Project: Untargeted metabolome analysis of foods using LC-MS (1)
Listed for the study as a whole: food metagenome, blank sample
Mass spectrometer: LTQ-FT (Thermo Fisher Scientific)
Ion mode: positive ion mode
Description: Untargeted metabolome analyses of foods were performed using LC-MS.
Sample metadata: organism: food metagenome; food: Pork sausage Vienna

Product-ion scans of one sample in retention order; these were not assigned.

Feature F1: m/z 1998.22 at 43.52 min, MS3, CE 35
1748.5388:24 1862.2832:8 1917.0862:64 1946.4910:100 1955.8738:8 1956.6067:11 1962.1128:6 1965.9214:14 1974.6663:9 1977.7522:8

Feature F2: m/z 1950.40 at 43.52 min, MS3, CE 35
1788.5374:11 1790.6387:14 1837.5852:8 1868.6641:14 1916.4075:9 1922.2029:5 1928.8157:10 1934.8328:27 1940.1284:13 1946.4031:100

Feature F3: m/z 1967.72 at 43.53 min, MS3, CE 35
1801.9895:40 1865.0981:39 1875.1089:15 1878.5398:47 1902.4353:25 1920.9131:27 1923.0356:85 1933.1614:11 1937.2600:100 1942.4316:15

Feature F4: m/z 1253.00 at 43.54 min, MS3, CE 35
886.5232:20 1186.2780:100 1195.2814:10

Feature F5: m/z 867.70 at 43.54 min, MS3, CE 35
408.5513:30 748.4208:17 751.3444:17 757.8246:51 802.4138:34 809.0204:50 810.0106:27 845.0816:23 849.5087:26 850.1693:100

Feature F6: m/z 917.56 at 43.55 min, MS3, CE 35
363.4398:17 379.2848:39 428.5171:35 478.2939:36 488.4249:43 541.2391:17 559.1753:78 658.1285:100 658.9552:15 771.3490:38

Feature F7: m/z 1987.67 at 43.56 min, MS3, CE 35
1856.4829:17 1878.1128:19 1911.6243:10 1928.3667:15 1943.9407:29 1949.4128:34 1959.5349:12 1960.7034:100 1964.2896:7 1976.4822:22

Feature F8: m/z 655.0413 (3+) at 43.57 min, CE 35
369.1218:4 498.2750:9 516.2798:11 597.8843:7 643.3776:3 724.7372:100 779.9490:4 780.5694:4 789.2512:28 839.7080:23

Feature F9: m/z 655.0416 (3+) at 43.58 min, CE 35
498.3036:11 516.2621:10 591.7427:5 637.2862:9 667.1240:4 724.6492:100 789.1197:20 789.7329:4 839.7085:21 1647.9535:5

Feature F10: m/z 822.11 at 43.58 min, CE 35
556.9833:8 775.9559:5 777.1927:5 781.3619:5 784.2495:100 787.7474:5 798.4888:6 803.7982:6 805.9577:5 808.2203:5

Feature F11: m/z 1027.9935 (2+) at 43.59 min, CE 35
676.5034:31 791.2217:25 862.7321:27 1004.5696:19 1151.6211:32 1898.6052:68 1907.2516:22 1936.1818:19 1946.5294:25 1996.2151:100

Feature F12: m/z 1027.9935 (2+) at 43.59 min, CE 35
676.5081:57 791.2734:50 1151.7300:37 1869.8035:100 1904.4597:23 1911.6364:64 1915.0553:28 1951.9510:24 1959.8969:84 1987.2120:80

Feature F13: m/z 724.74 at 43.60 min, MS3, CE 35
561.3611:2 583.1024:10 593.8634:2 607.3912:4 613.4788:3 635.8290:3 640.7925:4 658.2479:14 667.1758:100 668.2999:3

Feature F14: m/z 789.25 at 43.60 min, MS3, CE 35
583.1740:77 603.4036:36 613.5745:31 638.2686:25 676.6062:44 708.3531:46 722.6828:100 731.7214:87 780.1060:49 780.8990:19

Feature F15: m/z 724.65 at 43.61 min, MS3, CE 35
439.3209:5 464.7172:5 583.1720:18 583.8375:4 607.4097:4 640.7888:7 649.8726:11 657.9075:15 667.0322:100 667.7103:22

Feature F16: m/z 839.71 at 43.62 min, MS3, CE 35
492.2709:7 582.9951:17 658.0005:51 667.3154:88 688.8695:32 724.1002:14 724.9324:19 760.1931:27 773.0380:28 782.2050:100

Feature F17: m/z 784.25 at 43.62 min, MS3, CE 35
341.1802:9 368.1508:10 369.3315:22 403.3566:16 538.4029:11 639.9926:100 673.3242:22 678.5463:21 762.3729:12 766.1100:67

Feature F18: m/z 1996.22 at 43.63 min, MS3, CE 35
1814.6086:7 1886.0366:4 1890.0349:24 1914.6147:24 1919.4451:7 1941.6812:100 1955.8435:37 1967.8489:17 1982.4465:5 1986.2866:15

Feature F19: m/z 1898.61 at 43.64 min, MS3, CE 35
1138.5846:24 1646.5400:32 1784.0000:7 1798.2053:7 1814.5768:100 1819.7489:28 1870.8656:13 1877.6433:12 1882.9899:31 1888.2533:13

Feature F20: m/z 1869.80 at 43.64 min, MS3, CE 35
674.1576:4 1463.2224:5 1703.1085:3 1730.1613:5 1734.0317:14 1744.6577:3 1779.9437:100 1797.2145:19 1860.8402:13 1862.5718:6

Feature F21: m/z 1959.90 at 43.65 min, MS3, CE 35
1838.9749:9 1890.5503:38 1896.9829:42 1912.3840:11 1919.0337:14 1929.1692:20 1944.5603:9 1948.6975:26 1956.3096:100 1957.1638:69

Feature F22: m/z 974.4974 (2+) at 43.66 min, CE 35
575.2911:21 858.6251:73 867.6951:53 1341.7587:27 1373.6149:100 1374.7249:61 1646.8409:36 1733.7950:96 1734.8069:58 1935.7955:77

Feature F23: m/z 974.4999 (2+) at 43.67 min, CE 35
849.4780:14 858.5134:42 867.4864:38 1274.6528:12 1341.8339:29 1373.7699:83 1488.6034:20 1646.7863:43 1733.7660:100 1942.3363:45

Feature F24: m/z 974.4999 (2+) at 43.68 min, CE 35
858.4879:35 868.0593:37 1373.7216:43 1374.6644:65 1647.8137:35 1733.7849:49 1734.7777:100 1735.8165:37 1863.5297:48 1943.3165:77

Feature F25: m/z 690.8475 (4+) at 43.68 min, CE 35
649.5182:14 653.7015:100 658.2493:37 781.6908:24 838.3352:40 844.3391:16 871.4003:84 877.3598:92 1907.1135:40 1981.6346:19

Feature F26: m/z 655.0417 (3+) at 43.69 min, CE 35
498.3863:11 516.2770:10 643.2878:11 667.0356:7 724.7172:100 736.6577:6 780.2026:6 789.1099:29 839.5834:15 1887.8861:8

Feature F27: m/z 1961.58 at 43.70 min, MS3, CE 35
1818.6179:9 1854.0269:10 1871.2141:9 1906.9753:17 1911.5706:18 1914.4880:47 1936.2695:100 1940.0852:7 1941.3960:30 1956.4583:7

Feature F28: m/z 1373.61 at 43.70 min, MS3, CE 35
557.3921:16 799.2906:17 819.6698:16 823.0844:33 849.9474:18 943.6877:59 1310.6940:18 1328.0096:24 1338.4431:21 1355.6531:100

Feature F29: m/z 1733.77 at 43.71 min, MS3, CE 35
841.7310:80 941.0057:100 943.2482:26 1387.4850:18 1680.4489:13 1693.4435:34 1698.0980:41 1705.5684:18 1707.3663:16 1714.2599:41

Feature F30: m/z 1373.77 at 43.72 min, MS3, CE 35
749.6875:39 767.4353:100 829.7913:18 977.4810:25 1006.8833:25 1086.6611:32 1329.6543:16 1337.7699:26 1345.6145:32 1355.8245:93

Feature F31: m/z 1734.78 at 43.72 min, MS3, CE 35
1040.5745:25 1109.8141:23 1127.6588:46 1374.4331:27 1384.6609:32 1513.6329:25 1587.7922:22 1679.8634:22 1697.6217:24 1715.8505:100

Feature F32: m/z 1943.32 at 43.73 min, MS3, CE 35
1832.4207:5 1872.6270:12 1886.4441:16 1896.0674:24 1906.0466:100 1909.5110:35 1913.1675:16 1917.5847:19 1938.8069:33 1940.6284:10

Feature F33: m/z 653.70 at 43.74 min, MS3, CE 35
258.2376:2 418.3955:4 422.3539:1 579.5684:5 586.6991:13 624.4935:100 625.1385:11 626.3485:2 631.7957:14

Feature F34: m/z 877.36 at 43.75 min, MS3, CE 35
518.0150:22 742.7138:59 772.2675:16 782.9270:24 800.8039:33 838.2542:100 843.6222:22 850.9097:48 865.0500:37 868.2484:54

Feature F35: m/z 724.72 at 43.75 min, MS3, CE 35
492.3239:6 583.2100:5 607.5022:10 613.4739:4 649.6044:9 658.0817:10 667.0588:100 669.7194:4 707.2580:5 715.8411:7

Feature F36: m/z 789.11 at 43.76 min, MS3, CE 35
462.1823:10 603.5800:96 713.5834:100 722.5590:31 726.7919:42 731.4268:21 732.3605:65 780.4349:78

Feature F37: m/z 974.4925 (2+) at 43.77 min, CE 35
858.3967:36 867.6600:63 1373.7850:100 1374.6952:52 1488.6904:34 1646.8362:37 1647.8219:45 1733.8088:97 1734.7092:82 1942.6663:35

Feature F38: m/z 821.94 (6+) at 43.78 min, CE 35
776.0430:9 784.1956:79 785.6417:12 940.7263:100 941.9500:17 1833.1189:14 1940.2616:9 1946.7097:24 1978.5021:16 1995.0052:14

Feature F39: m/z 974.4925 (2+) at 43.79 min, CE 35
868.2208:53 1095.4165:45 1373.5458:59 1374.4426:56 1375.1193:56 1648.4310:44 1734.3907:44 1735.0763:77 1929.3983:52 1931.8380:100

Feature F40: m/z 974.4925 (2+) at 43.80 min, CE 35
815.0281:9 890.3768:8 954.0125:12 1006.4421:10 1341.7520:9 1373.6282:14 1733.7587:23 1896.7668:13 1905.2750:100 1944.8781:15

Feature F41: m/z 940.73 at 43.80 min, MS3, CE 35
588.3022:10 659.8188:14 799.5878:42 831.1475:12 841.3892:21 900.8316:100 904.3284:13 905.1672:44 916.4937:23 937.1265:34

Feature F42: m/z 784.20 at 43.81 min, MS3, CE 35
245.4551:55 673.7106:100

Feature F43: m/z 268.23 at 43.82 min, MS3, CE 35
106.2140:1 212.1093:100 252.1383:4

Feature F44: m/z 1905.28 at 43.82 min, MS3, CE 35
929.4091:9 1714.3036:22 1822.8287:6 1825.8739:4 1831.2845:8 1858.3539:2 1861.4108:38 1874.6285:17 1876.1759:100 1891.2130:3

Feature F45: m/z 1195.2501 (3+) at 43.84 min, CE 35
675.3807:23 910.6141:17 1076.4326:20 1454.7023:32 1455.3197:82 1946.3577:13 1968.9315:44 1975.2826:18 1996.1681:15 1998.4166:100

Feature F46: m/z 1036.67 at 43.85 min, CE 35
814.5713:21 897.7394:15 906.1047:22 911.9150:100 912.5488:75 943.8927:24 949.5530:46 978.7136:22 1004.2188:30 1015.8096:26

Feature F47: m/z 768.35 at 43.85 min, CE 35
348.0539:33 357.9033:82 375.9687:65 480.5202:59 505.2305:100 720.9946:45 732.2546:58 748.2798:78 750.4296:86 758.1332:53

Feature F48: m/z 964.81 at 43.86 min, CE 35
872.4384:100 889.3852:72 909.6457:93 920.0642:60 924.3736:96 935.0547:42 941.5882:48 948.1203:62 950.2581:94 951.3062:65

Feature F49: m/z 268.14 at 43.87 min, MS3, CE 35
166.0094:1 212.0203:100 252.1716:7

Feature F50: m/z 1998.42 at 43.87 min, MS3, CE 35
1875.3506:5 1886.3960:5 1887.8281:9 1952.4985:14 1963.7563:11 1965.5439:11 1979.6885:40 1982.9426:12 1984.3123:7 1985.2961:100

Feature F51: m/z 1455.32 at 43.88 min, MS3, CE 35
1235.2146:53 1282.8975:51 1331.4707:73 1340.4227:58 1398.1097:54 1398.7485:94 1428.5544:83 1432.9447:56 1437.1898:100 1438.0245:61

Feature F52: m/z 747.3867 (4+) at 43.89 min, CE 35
705.8435:100 710.2088:43 850.2821:16 946.7346:79 1945.2284:54 1948.6034:36 1975.0154:21 1988.7677:30 1991.1168:20 1994.6218:30

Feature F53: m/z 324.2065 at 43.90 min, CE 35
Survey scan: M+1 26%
212.2039:2 268.1372:100 305.8344:1

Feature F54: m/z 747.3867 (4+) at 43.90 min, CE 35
687.9135:15 692.7065:9 706.0063:86 710.4220:79 923.2850:16 941.1304:12 946.9288:100 1666.6746:19 1934.8875:12 1956.0426:24

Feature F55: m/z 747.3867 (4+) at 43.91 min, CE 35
688.1115:15 705.8867:41 710.3397:100 922.7444:10 946.7568:70 971.6418:10 1945.5028:13 1974.6512:15 1986.7458:65 1999.2257:15

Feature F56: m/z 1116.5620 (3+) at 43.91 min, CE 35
1479.8337:19 1906.0406:72 1917.1818:43 1933.3938:76 1949.9182:100 1953.5930:20 1958.7919:45 1979.8749:100 1980.8136:38 1987.9271:38

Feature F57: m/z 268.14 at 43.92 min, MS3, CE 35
212.0420:100 252.1939:5

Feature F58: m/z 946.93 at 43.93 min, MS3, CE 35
780.1506:54 835.9673:54 842.0798:100 854.7408:63 885.2991:52 903.2996:88 909.1098:50 920.0919:56 921.3970:67 923.1541:54

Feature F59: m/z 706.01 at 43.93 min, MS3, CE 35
439.4622:1 646.9592:8 667.3107:2 681.6019:2 683.5511:2 688.1848:100 689.2405:2 689.9981:1 691.0596:4 691.8400:5

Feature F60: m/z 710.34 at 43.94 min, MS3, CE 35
309.8508:2 326.2391:13 338.5550:4 681.1984:15 685.4506:30 687.9252:100 688.5547:14 692.7001:29 694.5342:5 700.1885:3

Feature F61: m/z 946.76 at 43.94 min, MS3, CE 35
607.3464:24 627.3907:26 750.9644:52 773.4091:24 838.1635:45 842.2870:28 866.9874:32 907.2187:51 908.7255:100 931.8597:55

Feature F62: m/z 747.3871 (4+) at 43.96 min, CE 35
705.8935:57 710.2626:61 923.0527:10 946.7724:66 1910.6534:48 1925.3771:19 1965.2035:91 1978.4630:11 1993.5048:100 1997.7952:12

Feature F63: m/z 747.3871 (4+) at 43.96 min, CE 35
705.9828:92 710.3762:68 940.6918:11 946.9351:100 1820.8157:26 1949.8839:63 1967.2341:16 1969.1986:19 1976.4891:15 1997.6858:13

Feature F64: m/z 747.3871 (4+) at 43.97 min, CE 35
705.6895:11 946.5740:26 1907.6808:24 1924.1814:26 1931.2189:11 1947.0785:67 1951.5775:44 1981.2345:27 1985.0062:50 1991.2245:100

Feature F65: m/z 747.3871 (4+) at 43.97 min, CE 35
692.7110:8 705.9396:27 710.4108:42 946.9919:49 1859.0388:7 1921.2815:64 1943.3265:38 1953.7701:100 1977.5726:8 1983.0154:24

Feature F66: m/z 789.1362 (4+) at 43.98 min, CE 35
749.6900:55 756.4697:91 953.1730:51 965.2275:68 1907.4250:58 1964.2279:64 1976.4384:53 1986.6438:67 1990.2629:100 1991.9156:51

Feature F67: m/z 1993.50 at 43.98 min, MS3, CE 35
1866.7229:18 1901.7527:27 1917.4165:17 1939.5132:12 1961.5842:20 1978.1643:98 1979.2654:18 1984.5012:31 1986.1572:100 1990.8250:44

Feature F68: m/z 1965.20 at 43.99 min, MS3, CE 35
1834.5000:5 1837.6040:28 1851.2742:30 1851.9812:6 1885.9910:26 1903.3855:9 1935.2510:6 1952.2834:14 1961.3760:5 1962.4866:100

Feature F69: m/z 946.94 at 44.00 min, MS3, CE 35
476.3252:46 725.4322:40 771.9720:57 780.5587:100 819.4190:51 865.9010:60 893.8692:39 909.2143:99 926.6950:40 931.9575:88

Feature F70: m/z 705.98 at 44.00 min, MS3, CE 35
510.7134:2 566.3569:3 688.1295:100 688.8921:8 692.0768:4

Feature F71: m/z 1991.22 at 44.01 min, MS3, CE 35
1909.8081:39 1923.1501:15 1941.8652:36 1943.9109:19 1959.9854:30 1960.8860:26 1970.3079:18 1972.0530:24 1973.6716:100 1989.0315:23

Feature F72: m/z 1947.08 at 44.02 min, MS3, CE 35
1417.2317:5 1778.4729:10 1790.8572:68 1838.4238:11 1902.4431:5 1913.0515:13 1924.9985:28 1940.1721:25 1945.0767:26 1947.0686:100

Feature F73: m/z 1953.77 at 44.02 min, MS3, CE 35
1775.2991:2 1837.3989:11 1909.4248:7 1911.1189:15 1917.2810:47 1921.7336:100 1930.1711:3 1935.4438:8 1946.2686:4 1950.6248:5

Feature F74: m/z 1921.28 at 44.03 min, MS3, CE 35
1395.7175:28 1668.4724:32 1801.6338:28 1834.9128:100 1872.4236:29 1896.5466:58 1901.3269:78 1908.5552:97 1913.4392:53 1916.4128:71

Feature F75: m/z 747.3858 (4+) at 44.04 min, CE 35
705.7996:55 710.2230:86 770.9919:15 946.7726:81 1933.8446:24 1945.1715:58 1955.1365:22 1981.3815:53 1982.6565:100 1993.9921:26

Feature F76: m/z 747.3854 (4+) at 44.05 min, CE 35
688.1324:14 692.5629:12 705.8096:85 710.4216:91 923.1297:11 946.8292:100 1976.5168:14 1981.6038:31 1997.1008:50 1998.0232:13

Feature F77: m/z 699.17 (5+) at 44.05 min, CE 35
474.0685:21 521.3784:73 521.9887:37 637.4576:24 758.5480:18 817.8228:100 849.6074:42 946.6223:11 1977.1720:28 1987.8400:14

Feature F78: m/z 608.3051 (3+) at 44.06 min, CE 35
565.7004:31 575.5456:39 584.1490:33 596.6640:100 657.2872:46 747.4155:78 748.1612:52 797.3991:27 822.3527:29 834.7039:35

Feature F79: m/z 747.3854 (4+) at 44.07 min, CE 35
687.9808:9 692.6158:8 705.9263:73 710.3839:80 808.5651:5 923.1729:14 940.8300:7 946.8986:100 1922.3651:8 1997.2678:12

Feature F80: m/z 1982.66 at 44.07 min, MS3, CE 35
1779.6306:14 1868.9221:15 1893.4241:31 1906.3298:27 1931.9480:32 1936.7729:35 1953.0066:100 1954.3821:24 1964.7170:50 1973.1213:21

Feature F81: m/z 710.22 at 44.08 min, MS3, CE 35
486.1990:5 662.3702:6 681.0034:4 683.3441:14 688.0626:100 689.2897:11 692.6533:21

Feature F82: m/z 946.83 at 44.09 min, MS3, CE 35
720.6498:42 731.7651:63 739.0345:36 764.9453:27 825.0908:27 845.1381:43 860.0344:46 914.6582:25 934.7311:100 935.3641:27

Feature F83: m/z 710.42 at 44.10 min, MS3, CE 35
310.1440:6 338.9969:1 380.9574:1 590.4243:4 647.3725:31 681.6856:8 685.6006:1 688.1519:100 689.1312:11

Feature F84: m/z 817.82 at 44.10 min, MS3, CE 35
343.1563:65 523.8726:64 579.2515:60 683.7797:61 707.6311:71 730.5386:80 749.3104:40 756.8913:78 775.0493:100 784.6868:46

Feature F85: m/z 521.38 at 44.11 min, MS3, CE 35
284.2241:36 306.3992:32 408.6205:89 464.2643:79 473.6420:47 478.0342:91 481.9212:92 503.5733:37 504.3760:60 512.3931:100

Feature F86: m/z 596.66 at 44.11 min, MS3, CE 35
249.2993:32 268.3931:24 519.7208:74 536.3835:100 552.2532:49 567.7430:55 577.5300:89 578.5048:59 582.9321:44 586.8977:25

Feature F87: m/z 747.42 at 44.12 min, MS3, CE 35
329.2019:39 363.1484:19 439.4653:14 593.4537:16 597.2783:27 614.6088:25 667.7137:18 670.2543:45 679.0104:100 738.8490:50

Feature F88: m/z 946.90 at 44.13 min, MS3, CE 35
607.3978:41 678.4503:40 720.0607:42 888.6298:41 892.2465:42 899.9393:52 909.4067:90 931.2843:52 932.0858:100 934.8931:77

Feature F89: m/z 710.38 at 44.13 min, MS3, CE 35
272.3340:3 308.5852:2 344.8715:3 646.9319:7 681.4929:2 685.7274:19 688.0175:100 688.7272:8 692.6404:20 696.8876:5

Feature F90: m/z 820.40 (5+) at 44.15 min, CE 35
802.0945:63 805.6724:100 909.5977:42 920.1826:28 926.4309:47 969.1415:26 974.7626:58 1010.6656:36 1909.0304:45 1975.0979:100

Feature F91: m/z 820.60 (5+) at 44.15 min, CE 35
755.1758:31 802.2363:54 805.7536:100 909.8929:64 919.5740:34 926.2630:55 974.6812:62 1010.6399:28 1853.0714:25 1970.8119:27

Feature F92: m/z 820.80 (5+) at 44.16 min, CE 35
783.6749:28 802.1536:58 805.6201:100 909.6694:67 919.6879:35 926.3094:65 974.7619:47 1892.9559:25 1942.2039:26 1992.4606:31

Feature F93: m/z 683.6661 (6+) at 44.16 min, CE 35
446.3863:38 653.2841:31 668.6776:43 671.6634:66 724.6500:40 728.0532:100 780.0121:56 805.4822:38 858.5121:25 1867.5824:42

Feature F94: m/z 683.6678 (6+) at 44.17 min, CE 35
663.8271:33 671.7399:59 727.9576:100 780.0711:31 805.5323:30 842.5064:27 1858.3250:75 1925.5016:46 1986.2126:62 1989.5334:39

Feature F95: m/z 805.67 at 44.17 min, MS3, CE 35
439.8198:65 464.4564:51 580.2025:55 708.1979:49 718.4296:61 735.6370:29 736.5298:59 772.1397:68 779.5634:100 783.2590:80

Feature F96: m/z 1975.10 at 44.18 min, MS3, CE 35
1637.4492:3 1663.2117:5 1885.5869:9 1916.3113:4 1922.1819:100 1923.7822:16 1946.2664:29 1962.0940:6 1964.8118:6 1970.3958:66

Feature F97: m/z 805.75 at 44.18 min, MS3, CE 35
562.2527:40 589.2957:42 660.5190:63 671.3174:72 691.9854:28 734.3102:58 740.8832:100 750.2255:55 755.4107:66 772.7907:25

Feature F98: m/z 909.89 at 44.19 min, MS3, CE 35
462.1871:22 529.4670:43 562.6382:37 759.9877:12 821.2754:10 832.4577:42 842.1160:31 886.2504:69 891.1452:100 900.9833:18

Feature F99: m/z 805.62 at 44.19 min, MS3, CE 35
637.2277:34 703.4377:53 737.5631:100 740.5684:64 742.8039:33 783.1778:52 788.2117:97 791.8945:38 793.3746:84 794.2625:94

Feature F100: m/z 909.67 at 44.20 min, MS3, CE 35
368.1661:9 526.9715:14 642.1696:15 822.2964:7 833.1564:34 859.0226:9 862.9761:51 890.8259:100 891.7346:13 898.6728:43

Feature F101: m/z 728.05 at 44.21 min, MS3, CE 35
378.7108:44 387.4681:32 391.3450:28 418.3338:19 509.0652:62 659.1205:47 660.3693:87 701.0569:62 709.4755:100 712.9315:63

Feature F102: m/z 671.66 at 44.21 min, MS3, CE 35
428.3715:31 466.5593:39 521.0187:36 562.9228:32 591.1658:22 606.7684:100 614.7785:94 634.7624:24 635.9709:29 651.8804:98

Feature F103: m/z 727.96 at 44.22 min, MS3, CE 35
515.8326:16 527.3174:39 663.0800:38 680.2885:43 683.8295:100 703.1689:34 706.0742:66 706.9871:19 713.0494:18 718.5696:85

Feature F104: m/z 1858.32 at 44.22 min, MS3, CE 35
755.3154:21 1637.9480:37 1671.1232:37 1746.6279:41 1763.3646:32 1777.5370:20 1787.6522:100 1820.7233:56 1830.7592:43 1846.4882:35

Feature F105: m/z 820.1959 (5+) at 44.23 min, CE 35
744.7596:26 755.2667:23 755.9135:22 802.2294:77 805.7476:93 909.7723:100 919.6104:51 926.2252:51 974.9183:61 992.4113:27

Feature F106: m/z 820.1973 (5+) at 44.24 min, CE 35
802.1574:62 805.5566:100 909.6504:69 919.5271:41 926.1694:51 974.6210:56 1951.2180:31 1977.1376:56 1977.7377:31 1989.6477:52

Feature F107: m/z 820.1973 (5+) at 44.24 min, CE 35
755.1874:40 802.3130:81 805.5062:82 806.1588:55 909.7181:66 919.7183:51 926.1544:59 974.6895:100 992.8652:37 1991.9034:64

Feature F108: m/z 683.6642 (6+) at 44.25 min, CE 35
446.3334:22 653.0463:47 663.9742:21 668.5993:26 671.6351:72 724.7323:30 727.9709:100 772.9750:22 779.8607:47 1991.1469:23

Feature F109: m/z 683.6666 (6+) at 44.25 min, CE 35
446.3287:32 671.5851:75 728.0168:100 739.0643:36 773.2084:35 780.3317:33 805.5722:43 1948.8655:52 1982.0126:43 1985.0676:65

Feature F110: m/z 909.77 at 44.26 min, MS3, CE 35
660.3004:30 672.0331:20 714.5784:40 765.6631:36 858.9117:31 859.8192:79 860.5211:50 886.2805:73 890.6420:100 893.3101:80

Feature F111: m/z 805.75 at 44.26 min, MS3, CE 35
353.7984:9 446.4020:6 511.9501:13 534.3811:8 555.3829:17 630.2340:14 638.4135:33 692.6555:6 713.2708:50 771.8085:100

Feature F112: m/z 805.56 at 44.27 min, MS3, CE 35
535.7248:43 662.5305:66 681.4291:65 690.5695:70 707.9367:58 718.1968:66 742.6857:35 749.9308:53 753.4449:100 782.5135:73

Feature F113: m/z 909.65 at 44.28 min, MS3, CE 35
557.4917:21 672.7998:21 762.2845:16 832.2997:40 842.5267:18 856.4720:16 863.0894:100 886.8616:37 891.1687:83 892.6682:28

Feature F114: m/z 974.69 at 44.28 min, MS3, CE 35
575.5444:10 642.2509:8 816.2620:47 837.1489:18 846.2448:100 859.0318:18 900.2712:13 912.7661:14 914.0161:13 914.6479:14

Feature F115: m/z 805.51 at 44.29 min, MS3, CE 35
297.7118:76 446.6534:41 491.7037:58 562.3973:41 632.0128:43 708.1848:87 709.4292:59 741.2856:62 783.6962:52 786.1423:100

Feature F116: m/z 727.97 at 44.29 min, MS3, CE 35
389.5342:31 416.3158:49 417.1019:33 471.9545:33 545.4263:30 627.2723:45 660.2887:54 663.3782:55 700.0550:46 707.4169:100

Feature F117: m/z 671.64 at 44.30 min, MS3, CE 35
401.2620:9 408.0019:35 446.3711:26 496.0560:100 552.0391:52 561.8719:28 653.6075:100 660.8210:42

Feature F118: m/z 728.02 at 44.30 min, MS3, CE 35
467.9833:62 545.2558:55 614.8172:54 659.9703:66 660.5829:57 663.9324:57 672.0302:46 705.9644:98 707.0917:64 713.2415:100
